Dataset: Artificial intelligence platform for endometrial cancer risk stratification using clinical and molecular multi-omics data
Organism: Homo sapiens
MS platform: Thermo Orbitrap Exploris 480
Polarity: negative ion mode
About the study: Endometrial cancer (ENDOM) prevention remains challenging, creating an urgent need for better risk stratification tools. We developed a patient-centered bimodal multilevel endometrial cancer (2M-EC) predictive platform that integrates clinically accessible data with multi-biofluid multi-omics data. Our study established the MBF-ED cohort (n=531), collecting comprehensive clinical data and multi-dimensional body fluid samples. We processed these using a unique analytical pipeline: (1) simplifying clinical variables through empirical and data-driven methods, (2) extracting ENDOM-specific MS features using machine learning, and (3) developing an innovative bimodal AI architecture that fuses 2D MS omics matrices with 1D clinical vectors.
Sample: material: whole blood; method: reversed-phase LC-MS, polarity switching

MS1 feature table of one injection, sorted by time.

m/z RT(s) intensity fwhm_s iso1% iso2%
407.280 522 6.2e6 4 23 -
287.223 522 2.7e6 5 - -
720.518 522 2.3e6 3 - -
307.189 522 1.7e6 3 - -
630.889 522 7.7e5 3 - -
495.369 522 6.4e5 14 - -
457.295 522 6.2e5 9 - -
177.860 522 5.8e5 13 - -
443.337 522 5.6e5 3 - -
704.523 523 1.8e6 3 - -
215.165 523 1.2e6 3 - -
541.327 523 4.9e6 4 - -
146.966 523 3.9e6 15 - -
325.217 523 3.6e6 4 29 -
524.336 523 3.5e6 3 23 -
269.212 523 3.2e6 14 - -
531.369 523 2.1e6 16 - -
511.400 523 1.5e6 5 25 -
769.557 523 1.4e6 12 - -
329.233 523 1.3e6 4 - -
546.319 523 1.3e6 4 - -
514.307 523 1.3e6 3 - -
232.059 523 8.8e5 13 - -
117.919 523 7.8e5 9 - -
716.523 523 7.0e5 11 - -
505.258 523 6.3e5 3 - -
842.591 524 6.3e6 13 60 19
321.243 524 4.4e6 4 22 -
841.578 524 6.0e5 11 - -
457.353 525 5.7e6 3 31 -
89.024 525 4.6e6 9 - -
496.305 525 1.4e6 3 - -
231.059 525 1.3e6 12 - -
455.220 525 1.2e6 3 - -
621.436 525 7.8e5 16 - -
766.539 525 6.6e5 13 72 -
511.341 525 6.1e5 7 - -
543.341 525 4.4e6 4 38 -
504.310 525 3.6e6 5 29 -
526.352 525 2.5e6 3 - -
760.550 525 2.1e6 2 - -
732.554 525 1.8e6 3 - -
485.383 525 1.7e6 3 36 -
355.228 525 1.4e6 3 - -
413.306 525 1.3e6 5 - -
516.323 525 1.2e6 3 - -
333.205 525 1.1e6 4 - -
333.280 525 7.2e5 5 - -
94.981 525 6.0e5 15 - -
323.259 525 5.7e5 11 - -
447.311 526 5.4e6 7 34 -
571.336 526 5.4e6 4 28 -
589.447 526 3.5e6 4 35 27
269.248 526 3.4e6 4 - -
403.321 526 1.2e6 5 - -
231.212 526 1.0e6 3 - -
790.560 526 8.9e5 13 52 -
380.289 526 7.9e5 6 - -
579.426 526 7.2e5 7 - -
547.364 526 6.3e5 37 - -
643.288 527 6.2e6 4 33 7
295.228 527 6.0e6 5 21 -
490.330 527 4.1e6 3 33 -
564.367 527 3.5e6 3 30 -
266.018 527 2.1e6 24 - -
525.379 527 1.9e6 10 - -
534.267 527 1.7e6 4 23 -
544.317 527 1.1e6 5 - -
257.227 527 2.7e6 3 - -
447.384 527 2.2e6 4 29 -
187.097 527 2.0e6 3 - -
625.468 527 1.4e6 7 43 -
383.220 527 1.2e6 3 - -
373.275 527 9.7e5 5 - -
305.197 527 7.4e5 25 - -
321.174 528 4.2e6 4 16 -
257.212 528 3.7e6 5 24 -
403.285 528 2.4e6 8 30 -
337.238 528 1.8e6 3 - -
421.368 528 1.7e6 8 - -
528.354 528 1.3e6 6 - -
187.134 528 9.7e5 13 - -
334.206 528 8.0e5 3 - -
475.343 528 6.9e5 11 - -
465.286 529 4.8e6 3 - -
527.395 529 4.1e6 4 27 -
768.554 529 2.7e6 15 - -
351.254 529 2.3e6 3 - -
552.367 529 2.2e6 3 40 23
520.341 529 1.6e6 3 - -
749.531 529 1.6e6 20 46 -
539.374 529 1.3e6 3 - -
447.295 529 1.0e6 3 - -
808.585 529 9.8e5 3 - -
408.284 529 7.8e5 3 - -
828.575 529 6.9e5 10 - -
526.382 529 5.8e5 5 - -
164.895 529 5.5e5 12 - -
868.604 529 5.5e5 7 - -
367.285 529 3.0e6 13 30 -
